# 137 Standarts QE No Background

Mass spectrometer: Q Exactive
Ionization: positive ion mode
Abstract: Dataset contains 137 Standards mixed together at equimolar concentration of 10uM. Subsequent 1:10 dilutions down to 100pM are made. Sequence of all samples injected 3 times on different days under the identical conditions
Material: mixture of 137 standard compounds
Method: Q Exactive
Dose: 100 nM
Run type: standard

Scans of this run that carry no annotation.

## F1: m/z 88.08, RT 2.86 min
76.9986 44
79.0219 7
86.0035 100
88.0762 81

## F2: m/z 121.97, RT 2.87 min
79.0184 2
80.9456 67
98.9560 21
116.9665 100

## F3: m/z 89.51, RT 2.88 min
75.4967 5
77.9994 23
87.0046 100

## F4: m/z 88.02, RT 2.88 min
76.9987 50
79.0182 9
79.0223 6
86.0036 100
88.0222 24

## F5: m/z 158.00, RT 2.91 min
78.9976 10
97.0080 25
102.0917 7
106.9923 91
125.0027 100
158.0029 6

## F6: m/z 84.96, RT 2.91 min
82.4768 2
84.9603 100

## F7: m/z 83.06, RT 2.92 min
80.0350 57
83.0609 100

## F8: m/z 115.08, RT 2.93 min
79.0549 8
90.9485 9
97.0286 7
97.0652 100

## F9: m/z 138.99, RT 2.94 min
79.9495 29
84.9601 4
93.0703 4
97.9597 10
114.9711 5
115.9703 100
116.9725 4
121.0286 15
121.1015 4

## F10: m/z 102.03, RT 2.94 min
78.9977 24
79.0185 100
84.0529 9
88.0237 34
89.9191 4
90.0751 4
97.0081 43

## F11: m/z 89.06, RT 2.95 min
77.9994 25
86.0041 3
87.0046 100

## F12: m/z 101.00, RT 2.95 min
77.9969 3
82.0118 5
83.0498 100
83.0858 3
84.0894 2
87.0021 12
89.0025 10
98.0078 3
101.0036 6

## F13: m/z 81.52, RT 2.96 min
76.9924 7
79.0185 100
79.0548 56

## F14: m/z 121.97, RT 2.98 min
80.9457 80
98.9561 22
116.9664 100

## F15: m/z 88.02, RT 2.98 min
76.9989 49
86.0040 100
86.0076 44
88.0223 34

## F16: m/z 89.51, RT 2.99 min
77.9994 24
87.0046 100

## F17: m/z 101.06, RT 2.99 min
82.0117 10
82.9424 4
83.0497 100
89.0025 13
101.0601 54

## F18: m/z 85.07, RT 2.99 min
82.4767 100

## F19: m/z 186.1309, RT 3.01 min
75.0268 23
77.0058 4
79.0216 22
82.9407 3
90.0816 3
93.0371 20
95.0165 6
107.0524 8
123.1169 4
127.0942 7
145.1040 33
162.9075 4
163.1147 100

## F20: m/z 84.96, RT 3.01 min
84.9603 100
85.0290 16
85.0653 30

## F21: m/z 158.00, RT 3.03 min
78.9976 10
97.0080 27
102.0919 7
106.9923 100
125.0027 99
158.0029 3

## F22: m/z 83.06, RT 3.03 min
80.0350 44
83.0608 100

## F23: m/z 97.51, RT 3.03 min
76.9987 57
79.0549 6
79.9495 7
86.0042 100
86.0081 18
95.0096 23
95.8755 4

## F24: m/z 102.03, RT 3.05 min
78.9976 19
79.0185 100
84.0530 6
88.0007 5
88.0238 25
91.0015 5
97.0084 34

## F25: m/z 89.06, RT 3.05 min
77.9994 22
86.0039 3
87.0046 100

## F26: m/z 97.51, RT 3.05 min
76.9982 41
77.0025 8
79.0548 12
79.9492 9
86.0041 100
86.0074 42
86.0263 7
90.9481 10
95.0091 43

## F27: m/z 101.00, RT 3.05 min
82.0117 14
82.9428 2
83.0497 100
83.0862 4
86.0038 3
87.0022 4
89.0026 17
98.0073 2
101.0035 4

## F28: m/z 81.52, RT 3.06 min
79.0185 100
79.0549 70

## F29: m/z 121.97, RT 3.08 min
80.9456 79
98.9560 20
116.9664 100

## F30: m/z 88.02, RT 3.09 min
76.9989 35
86.0035 100
88.0220 25

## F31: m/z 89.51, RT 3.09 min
75.4967 5
77.9994 25
87.0046 100
87.5062 3

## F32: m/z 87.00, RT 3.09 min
77.9993 91
85.0073 100

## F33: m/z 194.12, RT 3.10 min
118.0421 2
135.0444 29
141.9702 37
142.9790 9
147.9569 5
152.9618 4
156.9577 4
169.1565 2
170.9728 54
194.1176 100

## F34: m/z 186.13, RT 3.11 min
75.0268 17
77.0061 9
79.0216 18
93.0371 24
95.0164 12
99.0634 2
107.0525 5
121.0680 4
127.0936 14
145.1045 26
146.9066 2
163.1148 100
182.0403 2

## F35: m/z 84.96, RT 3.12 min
78.0092 1
84.9603 100

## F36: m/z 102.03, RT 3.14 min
78.9978 5
79.0185 100
88.0237 25
91.0017 4
97.0080 27

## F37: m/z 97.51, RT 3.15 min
76.9983 34
79.0548 4
79.9493 8
86.0034 100
90.9485 4
95.0093 25

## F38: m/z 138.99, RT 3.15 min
79.0217 2
79.9494 34
81.0703 2
93.0701 5
95.0857 2
97.0652 2
97.9596 12
114.9710 5
115.9703 100
116.9720 8
121.0286 17
121.1014 3

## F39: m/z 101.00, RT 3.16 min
82.0117 4
82.9424 3
83.0497 100
83.0862 3
87.0018 3
89.0025 14
101.0035 10

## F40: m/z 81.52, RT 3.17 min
79.0184 100
79.0548 64

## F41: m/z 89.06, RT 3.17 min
77.9993 28
86.0033 4
87.0046 100

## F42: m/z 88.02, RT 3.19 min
76.0299 5
76.9986 51
86.0034 100
88.0222 43

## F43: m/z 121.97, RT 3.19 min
79.0185 4
80.9456 71
98.9561 18
116.9664 100

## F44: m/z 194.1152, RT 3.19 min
116.9662 2
135.0441 17
136.1121 3
141.9704 18
142.9787 2
145.1195 1
156.9570 2
170.9732 31
194.1163 100

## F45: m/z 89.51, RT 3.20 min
75.4967 6
77.9994 25
87.0046 100
87.5054 3

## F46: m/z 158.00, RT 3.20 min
78.9977 14
97.0080 24
102.0916 7
106.9923 83
125.0027 100
158.0025 4

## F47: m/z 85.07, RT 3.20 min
84.9119 1
84.9602 100
85.0290 9
85.0653 32

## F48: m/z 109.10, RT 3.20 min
76.9989 26
79.0547 18
81.0340 19
81.0705 43
86.0034 46
95.0095 19
109.1016 100

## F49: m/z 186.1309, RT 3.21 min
75.0266 28
77.0059 12
79.0218 22
93.0371 23
95.0163 11
101.9749 2
107.0526 15
121.0680 4
127.0940 4
130.1231 2
145.1044 35
160.8178 2
163.1150 100
186.1310 2

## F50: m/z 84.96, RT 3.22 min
84.9603 100
85.0289 15
85.0653 30

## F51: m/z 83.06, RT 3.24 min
80.0350 21
83.0607 100

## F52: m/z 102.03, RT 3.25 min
78.9977 6
79.0185 100
88.0238 32
97.0080 22

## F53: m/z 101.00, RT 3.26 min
82.0116 5
82.9244 2
82.9426 2
83.0497 100
86.0039 3
87.0020 5
89.0026 17
101.0035 9

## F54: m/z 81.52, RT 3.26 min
79.0185 100
79.0548 61

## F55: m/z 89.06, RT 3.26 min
77.9994 25
86.0042 3
87.0046 100

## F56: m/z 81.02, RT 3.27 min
79.0184 3
79.0548 10
81.0176 100

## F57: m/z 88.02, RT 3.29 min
76.9989 48
85.0073 9
86.0034 100
88.0220 33

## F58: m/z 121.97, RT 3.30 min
79.0184 6
80.9456 72
98.9561 20
116.9664 100

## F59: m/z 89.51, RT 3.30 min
75.4967 4
77.9994 23
87.0046 100
87.5064 3

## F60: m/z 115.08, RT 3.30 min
97.0287 5
97.0652 100
